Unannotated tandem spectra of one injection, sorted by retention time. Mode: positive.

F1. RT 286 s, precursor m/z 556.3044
Major [33-100%]:
120.0779,165.1011
Moderate [8-33%]:
86.0928,121.0811,166.0852,166.1019,242.0823,259.1082,276.1356
Minor [0-8%]:
186.0920,197.1284,202.0826,230.0804,279.1729

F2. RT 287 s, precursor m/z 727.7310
Major [33-100%]:
187.1436
Moderate [8-33%]:
86.0927,120.0781,129.0985,143.1148,215.1363,230.0792,265.1177,349.1558,377.1458,389.2177
Minor [0-8%]:
70.0594,136.0721,484.3239

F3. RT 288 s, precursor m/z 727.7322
Major [33-100%]:
86.0922,120.0780,187.1435
Moderate [8-33%]:
129.1000,136.0733,188.1460,215.1387,230.0759,349.1525,377.1459
Minor [0-8%]:
101.0655,262.1213,293.1197,330.1669

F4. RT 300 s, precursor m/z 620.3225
Major [33-100%]:
120.0783,207.1125,477.9878,540.0065,558.0179
Moderate [8-33%]:
86.0925,235.1074,393.9722,413.9738,415.9736,455.9905,457.9799,476.0012,541.0133

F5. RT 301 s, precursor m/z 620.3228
Major [33-100%]:
207.1111,413.9808,477.9916,540.0094,558.0176
Moderate [8-33%]:
120.0792,329.1492,331.9568,393.9726,415.9734,455.9843,475.9975,477.9509,541.0118

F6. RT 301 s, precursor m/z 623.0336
Major [33-100%]:
475.9932,477.9875,540.0070,558.0183,623.0325
Moderate [8-33%]:
120.0779,207.1120,287.9545,393.9680,413.9851,415.9720,455.9881,541.0044,564.3195

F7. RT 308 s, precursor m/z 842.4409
Major [33-100%]:
120.0785,165.1012,276.1353
Moderate [8-33%]:
86.0921,129.1012,248.1378,259.1088,277.1370,370.1703,389.2213,613.2922
Minor [0-8%]:
259.1356,279.1689,757.3516

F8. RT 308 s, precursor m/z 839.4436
Major [33-100%]:
120.0781,165.1008,276.1342,389.2198
Moderate [8-33%]:
86.0924,248.1394,259.1059,277.1367,279.1721,370.1696,390.2226,498.2538,613.2995,839.4503

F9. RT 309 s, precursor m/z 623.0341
Major [33-100%]:
477.9950,540.0086,623.0327
Moderate [8-33%]:
331.9560,333.9467,351.9608,393.9753,413.9811,455.9845,457.9860,475.9978,541.0118,558.0163
Minor [0-8%]:
349.9720

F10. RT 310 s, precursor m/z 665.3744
Major [33-100%]:
86.0926,173.1273
Moderate [8-33%]:
120.0784,136.0712,141.1010,147.1118,169.0960,201.1225,260.1977,282.1815,332.1623,428.2864,429.2947
Minor [0-8%]:
129.0989

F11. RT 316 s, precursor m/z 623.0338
Major [33-100%]:
477.9903,540.0060,558.0189,623.0336
Moderate [8-33%]:
331.9538,351.9616,393.9752,413.9773,455.9858,457.9789,475.9898,478.9931
Minor [0-8%]:
125.9890,185.9491

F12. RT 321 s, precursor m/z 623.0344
Major [33-100%]:
477.9883,540.0081,558.0188,623.0329
Moderate [8-33%]:
110.0690,331.9636,337.1636,393.9668,413.9777,415.9774,455.9938,457.9790,475.9947,541.0081

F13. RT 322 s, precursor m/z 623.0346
Major [33-100%]:
477.9918,540.0065,623.0354
Moderate [8-33%]:
287.9511,289.9477,393.9737,413.9795,415.9788,455.9935,475.9933,478.9957,494.0009,541.0107,558.0146

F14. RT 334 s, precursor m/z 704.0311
Major [33-100%]:
86.0923,120.0785,174.0869,202.0820,329.1458,349.1546
Moderate [8-33%]:
87.0516,157.0589,184.0702,207.1125,219.1497,230.0774,331.1430,522.3064

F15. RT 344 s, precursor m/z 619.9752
Major [33-100%]:
477.9930,540.0074
Moderate [8-33%]:
120.0792,331.9585,415.9751,455.9862,475.9972,541.0059,558.0198
Minor [0-8%]:
86.0940,290.9247,329.9549,349.1635,393.9621

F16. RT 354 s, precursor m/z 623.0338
Major [33-100%]:
477.9882,540.0066,623.0337
Moderate [8-33%]:
289.9444,331.9524,393.9731,413.9789,415.9696,455.9906,476.0057,558.0233
Minor [0-8%]:
120.0795,395.9701,478.9815

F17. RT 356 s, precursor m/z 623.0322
Major [33-100%]:
477.9881,540.0070,623.0369
Moderate [8-33%]:
125.9898,287.9469,331.9541,393.9732,413.9768,415.9680,455.9779,475.9964,541.0162,558.0162
Minor [0-8%]:
324.1463

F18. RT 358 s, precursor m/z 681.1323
Major [33-100%]:
86.0924
Moderate [8-33%]:
84.0754,120.0786,129.0999,136.0741,137.0544,143.1123,145.0604,258.1454,573.3395
Minor [0-8%]:
112.0827,121.0801,199.1795,343.1627

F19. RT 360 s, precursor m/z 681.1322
Major [33-100%]:
86.0924,129.1005,136.0742
Moderate [8-33%]:
72.0781,84.0766,120.0792,143.1168,145.0596,233.1652,244.0915,247.1451,258.1465,265.1208,573.3411

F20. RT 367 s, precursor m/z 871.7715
Major [33-100%]:
86.0932,127.0846,175.0889,203.0853,260.1068,345.1978
Moderate [8-33%]:
104.0500,120.0783,143.1163,373.1935,716.8931,717.4019,774.4139,831.4375

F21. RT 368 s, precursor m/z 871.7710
Major [33-100%]:
86.0925,127.0839,175.0894,203.0852,260.1075,345.1965
Moderate [8-33%]:
104.0501,120.0776,143.1155,261.1089,373.1904,716.9001,717.4024,774.4123

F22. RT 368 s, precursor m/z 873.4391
Major [33-100%]:
127.0835,175.0896,203.0840,260.1064,345.1977
Moderate [8-33%]:
86.0919,104.0486,143.1156,246.0920,302.1552,373.1911,716.8978,717.4062,831.4328

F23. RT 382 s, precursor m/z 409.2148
Major [33-100%]:
172.0388,190.0491
Moderate [8-33%]:
335.1382,353.1514
Minor [0-8%]:
95.0809,122.0595,123.0401,164.1046,173.0440,182.1187,191.0499,336.1454,349.1708,354.1553

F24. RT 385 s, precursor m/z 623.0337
Major [33-100%]:
477.9850,540.0062,623.0309
Moderate [8-33%]:
290.9289,331.9554,353.9560,393.9692,413.9770,414.9697,415.9696,455.9942,475.9968,558.0125
Minor [0-8%]:
291.9392

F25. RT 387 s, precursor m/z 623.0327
Major [33-100%]:
477.9968,540.0085,623.0340
Moderate [8-33%]:
129.0993,269.9382,279.1180,331.9551,351.9601,391.9841,393.9705,455.9878,475.9914,478.9949,558.0203

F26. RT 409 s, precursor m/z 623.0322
Major [33-100%]:
540.0092,623.0319
Moderate [8-33%]:
123.0404,181.0830,331.9555,393.9651,413.9722,415.9756,455.9915,475.9927,477.9903,541.0051,558.0166,559.0191

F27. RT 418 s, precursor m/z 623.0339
Major [33-100%]:
477.9868,540.0066,623.0327
Moderate [8-33%]:
331.9610,393.9730,413.9765,415.9682,455.9833,475.9955,558.0186,559.0155
Minor [0-8%]:
223.0996,291.9455,353.9587

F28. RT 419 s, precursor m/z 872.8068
Major [33-100%]:
101.0675,187.1435,215.1389,284.1267,447.1908
Moderate [8-33%]:
84.0407,120.0780,129.0998,136.0754,155.0790,230.1459,343.2003,347.1735,419.1942

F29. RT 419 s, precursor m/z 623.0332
Major [33-100%]:
477.9877,540.0023,558.0187,623.0310
Moderate [8-33%]:
123.0400,323.1466,331.9545,351.9664,393.9779,413.9827,415.9755,455.9901,475.9959,541.0018

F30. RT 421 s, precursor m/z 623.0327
Major [33-100%]:
477.9932,540.0067,558.0148,623.0323
Moderate [8-33%]:
123.0412,136.0738,249.1606,331.9642,351.9633,393.9738,413.9799,455.9863,475.9972,541.0119

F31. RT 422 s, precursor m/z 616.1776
Major [33-100%]:
557.1639,616.1791
Moderate [8-33%]:
558.1682
Minor [0-8%]:
99.0408,137.0565,181.0841,209.0782,237.1104,255.1170,555.1654,559.1757,614.1907

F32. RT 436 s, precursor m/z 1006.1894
Major [33-100%]:
101.0678,136.0735,187.1451,283.1291,343.1979
Moderate [8-33%]:
120.0791,129.0993,215.1376,267.1186,284.1256,447.1865,532.2831,560.2692,661.3197

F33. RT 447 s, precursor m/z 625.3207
Major [33-100%]:
622.0323
Moderate [8-33%]:
477.9867,540.0029,623.0348
Minor [0-8%]:
123.0416,282.2735,321.1655,393.9735,413.9760,415.9743,455.9875,475.9977,541.0094,558.0212

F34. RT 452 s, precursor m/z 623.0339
Major [33-100%]:
477.9904,540.0095,558.0170,623.0341
Moderate [8-33%]:
123.0399,137.0536,181.0853,329.1570,331.9519,351.9633,393.9713,455.9834,475.9977,541.0089

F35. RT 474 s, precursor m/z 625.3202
Major [33-100%]:
622.0286
Moderate [8-33%]:
540.0074,623.0308
Minor [0-8%]:
123.0391,223.0935,293.1358,331.9585,393.9740,413.9751,455.9920,476.0060,477.9893,541.0143,558.0146

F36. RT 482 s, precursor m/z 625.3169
Major [33-100%]:
622.0297
Moderate [8-33%]:
540.0092,558.0142,623.0283
Minor [0-8%]:
121.0602,123.0398,181.0801,193.0821,245.9346,311.1484,393.9744,413.9854,475.9963,477.9912

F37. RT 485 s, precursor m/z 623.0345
Major [33-100%]:
477.9930,540.0072,558.0151,623.0303
Moderate [8-33%]:
123.0413,125.9887,325.1605,331.9551,337.1563,373.9731,393.9744,415.9736,455.9872,475.9948

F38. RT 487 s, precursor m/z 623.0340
Major [33-100%]:
540.0098,558.0154,623.0353
Moderate [8-33%]:
123.0375,181.0829,193.0806,209.0755,393.9708,413.9841,415.9796,455.9872,475.9969,477.9901,541.0017

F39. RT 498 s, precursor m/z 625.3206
Major [33-100%]:
622.0306
Moderate [8-33%]:
475.9922,477.9967,540.0118,558.0113,623.0349
Minor [0-8%]:
121.0611,123.0397,351.9677,373.9632,391.9753,413.9811,455.9916,541.0078

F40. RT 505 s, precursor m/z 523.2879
Major [33-100%]:
341.3063
Moderate [8-33%]:
88.0342,98.9828,106.0467,123.0398,155.0084,173.0204,184.0732,223.0914,354.2979
Minor [0-8%]:
181.0802,251.1364,267.1195,342.3065

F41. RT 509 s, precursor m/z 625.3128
Major [33-100%]:
622.0311
Moderate [8-33%]:
540.0059,623.0352
Minor [0-8%]:
123.0370,209.0771,253.1052,267.9447,331.9579,393.9769,455.9951,475.9990,477.9958,541.0060,558.0206

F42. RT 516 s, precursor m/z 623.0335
Major [33-100%]:
393.9720,477.9883,540.0091,558.0142,623.0328
Moderate [8-33%]:
181.0814,223.0926,291.9370,307.1540,352.9456,415.9691,455.9921,475.9932,541.0193

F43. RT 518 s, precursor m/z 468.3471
Major [33-100%]:
294.3175
Moderate [8-33%]:
98.9811,155.0079,295.3210,312.3275,466.3313
Minor [0-8%]:
84.0782,123.0388,124.0127,173.0231,181.0829,313.3309,392.2947,448.3240

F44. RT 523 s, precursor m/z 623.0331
Major [33-100%]:
477.9917,540.0049,623.0372
Moderate [8-33%]:
123.0390,309.1310,331.9558,353.9553,393.9784,413.9834,415.9747,455.9862,475.9979,541.0059,558.0200

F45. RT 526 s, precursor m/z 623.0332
Major [33-100%]:
455.9900,540.0062,623.0302
Moderate [8-33%]:
123.0379,209.0776,267.1207,289.9445,393.9663,394.9744,413.9785,415.9710,475.9884,477.9871,558.0146

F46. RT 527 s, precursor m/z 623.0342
Major [33-100%]:
477.9878,540.0048,623.0335
Moderate [8-33%]:
109.0635,123.0371,165.0935,237.1104,283.1201,331.9561,351.1431,393.9723,455.9902,475.9952,558.0132

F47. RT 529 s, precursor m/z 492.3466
Major [33-100%]:
320.3333
Moderate [8-33%]:
321.3362,338.3437
Minor [0-8%]:
95.0814,98.9795,123.0773,155.0069,193.0812,194.1924,213.1120,322.3353,339.3446,418.3098,492.3418

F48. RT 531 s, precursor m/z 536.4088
Major [33-100%]:
104.1035,184.0729
Moderate [8-33%]:
86.0924,123.0394,124.9990,536.4074
Minor [0-8%]:
121.1020,137.0534,181.0835,185.0836,186.0758,237.1124,253.1443,341.3061

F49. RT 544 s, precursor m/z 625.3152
Major [33-100%]:
622.0307
Moderate [8-33%]:
475.9959,540.0078,623.0301
Minor [0-8%]:
123.0383,137.0585,195.0981,331.9565,353.1573,413.9707,455.9896,477.9878,541.0068,558.0245

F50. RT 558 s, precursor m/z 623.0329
Major [33-100%]:
137.0545,477.9929,540.0043,558.0195,623.0316
Moderate [8-33%]:
123.0383,163.0715,181.0844,249.1049,323.1346,351.1740,393.9738,455.9825,475.9955

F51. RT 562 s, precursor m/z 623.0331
Major [33-100%]:
477.9892,540.0044,558.0157,623.0396
Moderate [8-33%]:
123.0406,137.0537,193.0831,293.1721,295.1541,309.1287,323.1447,393.9798,475.9940,541.0166

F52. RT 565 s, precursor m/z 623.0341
Major [33-100%]:
540.0048,558.0164,623.0365
Moderate [8-33%]:
104.1036,137.0542,237.1080,289.9478,325.1588,331.9542,393.9696,455.9886,475.9949,477.9918,541.0178

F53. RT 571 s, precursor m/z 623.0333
Major [33-100%]:
477.9924,540.0035,623.0381
Moderate [8-33%]:
123.0387,123.0777,137.0554,181.0804,184.0724,289.9380,393.9722,455.9865,475.9877,541.0082,558.0163

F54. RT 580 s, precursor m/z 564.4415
Major [33-100%]:
104.1033,184.0729,564.4415
Moderate [8-33%]:
86.0927,124.9977,209.0795,293.1411
Minor [0-8%]:
99.0410,137.0546,240.0969,295.1104,301.1349,307.1515,323.1500

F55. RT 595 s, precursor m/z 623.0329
Major [33-100%]:
123.0392,540.0084,558.0125,623.0342
Moderate [8-33%]:
109.0960,121.0604,137.0549,181.0799,209.0781,255.1239,393.9693,455.9894,475.9921,477.9903

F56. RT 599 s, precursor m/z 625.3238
Major [33-100%]:
622.0325,623.0363
Moderate [8-33%]:
123.0382,137.0552,181.0858,393.9792,477.9914,540.0107,558.0209
Minor [0-8%]:
223.0919,237.1100,373.9690,381.1872,455.9908

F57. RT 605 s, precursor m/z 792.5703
Major [33-100%]:
184.0727,605.5508,606.5559
Moderate [8-33%]:
185.0753,341.3081,352.2878
Minor [0-8%]:
95.0808,97.0972,146.9798,265.2529,339.2880,603.5396,604.5332,607.5537

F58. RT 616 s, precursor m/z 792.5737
Major [33-100%]:
184.0724,605.5508
Moderate [8-33%]:
606.5551
Minor [0-8%]:
95.0808,109.0980,185.0773,186.0765,265.2543,267.2679,339.2901,341.3061,352.2858,603.5358,607.5595

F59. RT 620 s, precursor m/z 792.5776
Major [33-100%]:
184.0735,605.5527
Moderate [8-33%]:
185.0756,606.5575
Minor [0-8%]:
95.0820,111.1139,121.0977,186.0765,265.2552,267.2715,339.2910,341.3051,352.2849,607.5557

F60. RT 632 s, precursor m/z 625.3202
Major [33-100%]:
622.0313
Moderate [8-33%]:
209.0806,475.9931,540.0084,623.0410
Minor [0-8%]:
123.0378,137.0537,197.0788,253.1433,339.1365,351.9627,353.1590,541.0096,558.0220

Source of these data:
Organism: Homo sapiens
Instrument: maXis
Preparation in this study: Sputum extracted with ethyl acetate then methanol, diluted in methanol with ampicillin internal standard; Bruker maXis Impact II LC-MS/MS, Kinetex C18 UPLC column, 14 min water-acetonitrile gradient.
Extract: ethyl acetate and methanol
Method: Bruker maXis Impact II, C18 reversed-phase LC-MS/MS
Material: sputum
Clinical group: cystic fibrosis
Dataset: Longitudinal CF Sputum Samples
